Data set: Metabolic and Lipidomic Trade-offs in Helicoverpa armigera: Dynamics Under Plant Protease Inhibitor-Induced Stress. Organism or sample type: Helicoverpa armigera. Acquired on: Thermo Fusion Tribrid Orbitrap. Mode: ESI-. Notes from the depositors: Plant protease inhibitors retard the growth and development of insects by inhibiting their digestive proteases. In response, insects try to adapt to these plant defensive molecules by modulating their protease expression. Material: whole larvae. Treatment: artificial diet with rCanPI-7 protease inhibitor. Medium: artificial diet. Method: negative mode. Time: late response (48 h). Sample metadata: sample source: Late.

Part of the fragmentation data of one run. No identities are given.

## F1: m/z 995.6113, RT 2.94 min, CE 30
77.890 5
190.235 5
238.002 5
277.254 5
279.233 100
409.210 5
476.279 19

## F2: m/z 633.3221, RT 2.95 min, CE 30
85.927 10
112.986 100
158.899 11
198.808 11
208.097 10
226.039 11
309.843 10
493.988 12
579.890 11
622.604 12

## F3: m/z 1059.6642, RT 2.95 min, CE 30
136.974 7
255.233 100
279.233 85
351.274 7
408.900 7
419.078 7
480.310 42
504.310 59
607.367 7
1024.114 7

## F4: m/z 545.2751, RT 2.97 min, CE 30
97.920 3
104.901 4
163.076 96
196.038 3
252.841 3
279.233 39
280.236 100
282.349 4
463.343 3
477.280 15

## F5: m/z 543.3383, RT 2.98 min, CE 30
255.233 41
256.237 100
257.240 47
258.242 41
281.925 4
311.814 3
405.270 3
407.291 17
483.318 15
521.685 4

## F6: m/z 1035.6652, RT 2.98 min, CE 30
82.926 2
94.049 1
118.992 1
169.081 2
199.991 2
208.777 1
242.080 2
255.233 100
305.146 1
480.310 49

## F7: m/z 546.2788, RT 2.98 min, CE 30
98.016 14
105.967 15
163.077 100
164.079 45
248.061 15
279.233 41
281.240 46
412.137 15
437.470 17
478.284 16

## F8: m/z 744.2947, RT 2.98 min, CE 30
112.985 100
146.144 4
156.824 4
165.982 4
180.973 13
195.955 4
273.790 4
645.917 5

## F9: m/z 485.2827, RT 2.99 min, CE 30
485.202 1
485.283 100
485.366 1

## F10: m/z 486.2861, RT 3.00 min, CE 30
173.484 1
486.286 100

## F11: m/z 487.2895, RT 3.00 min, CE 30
108.887 2
154.068 2
162.072 2
170.139 2
263.052 2
307.324 2
433.760 2
450.065 2
473.381 2
487.289 100

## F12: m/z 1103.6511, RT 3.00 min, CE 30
112.986 100
136.957 19
182.956 17
210.159 20
251.088 15
255.233 32
266.167 19
285.287 16
480.308 24
740.710 18

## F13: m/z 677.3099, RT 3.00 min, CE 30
112.986 100
113.989 10
148.811 7
148.818 9
148.824 11
148.830 21
148.837 13
148.843 12
148.849 10
148.855 8

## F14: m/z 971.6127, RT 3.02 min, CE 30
132.868 2
196.038 4
214.048 5
255.233 5
279.233 100
407.291 3
409.199 3
476.278 23
742.497 2
831.981 2

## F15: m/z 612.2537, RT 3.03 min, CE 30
75.877 3
116.928 6
152.995 4
215.043 3
260.176 4
279.233 100
425.270 3
476.278 37
544.269 5
560.703 3

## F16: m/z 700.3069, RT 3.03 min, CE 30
75.764 10
78.387 8
105.747 9
112.985 100
121.011 7
173.484 39
173.493 23
264.685 7
330.431 8
556.024 10

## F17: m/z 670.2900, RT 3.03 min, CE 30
146.961 49
148.811 9
148.819 15
148.828 23
148.839 19
148.848 14
148.856 7
148.866 8
157.849 6
174.956 100

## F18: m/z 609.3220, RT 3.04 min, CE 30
112.985 100
113.989 7
189.787 2
322.179 3
486.285 11

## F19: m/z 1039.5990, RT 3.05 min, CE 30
104.136 14
143.982 13
279.233 100
383.293 15
406.891 15
407.295 12
476.278 82
544.267 19
720.144 12
731.533 12

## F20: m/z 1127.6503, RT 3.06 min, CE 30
94.973 40
112.985 100
359.054 44
385.683 42
390.835 44
392.880 41
406.910 42
453.964 36
719.746 56
1000.921 42

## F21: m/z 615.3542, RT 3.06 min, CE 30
148.811 28
148.816 28
148.822 38
148.827 35
148.835 87
148.840 36
148.846 41
307.155 25
355.176 48
615.355 100

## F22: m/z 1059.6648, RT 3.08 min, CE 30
207.244 19
255.233 100
279.233 97
290.188 19
390.798 19
480.312 53
504.312 62
858.003 18
929.616 22
981.590 20

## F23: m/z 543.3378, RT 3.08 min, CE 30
198.854 6
255.233 47
256.236 100
257.240 56
258.242 46
262.873 6
280.823 6
393.773 6
407.292 51
483.319 18

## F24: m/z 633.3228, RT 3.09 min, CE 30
83.975 12
112.985 100
113.989 14
155.051 14
180.927 13
211.985 15
248.313 14
272.869 15
512.310 14
536.247 13

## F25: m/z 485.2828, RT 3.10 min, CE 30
485.200 1
485.283 100
485.366 1

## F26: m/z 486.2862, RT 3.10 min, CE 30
173.489 2
486.286 100

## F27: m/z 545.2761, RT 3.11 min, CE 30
95.075 4
96.921 4
163.076 97
196.038 7
279.233 30
280.236 100
358.155 5
477.282 11
527.900 4

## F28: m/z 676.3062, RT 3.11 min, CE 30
84.878 2
103.002 2
112.986 100
145.073 2
161.966 2
255.233 3
297.858 2
336.878 2
625.349 2

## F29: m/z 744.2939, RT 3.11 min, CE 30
108.974 4
112.986 100
195.135 5
250.212 4
296.361 4
368.172 4
484.809 4
615.251 5
631.399 5
709.974 4

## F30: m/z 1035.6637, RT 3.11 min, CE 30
208.139 6
255.233 100
377.173 6
399.468 6
399.840 6
441.236 6
480.309 45
723.740 6
779.022 7
990.306 8
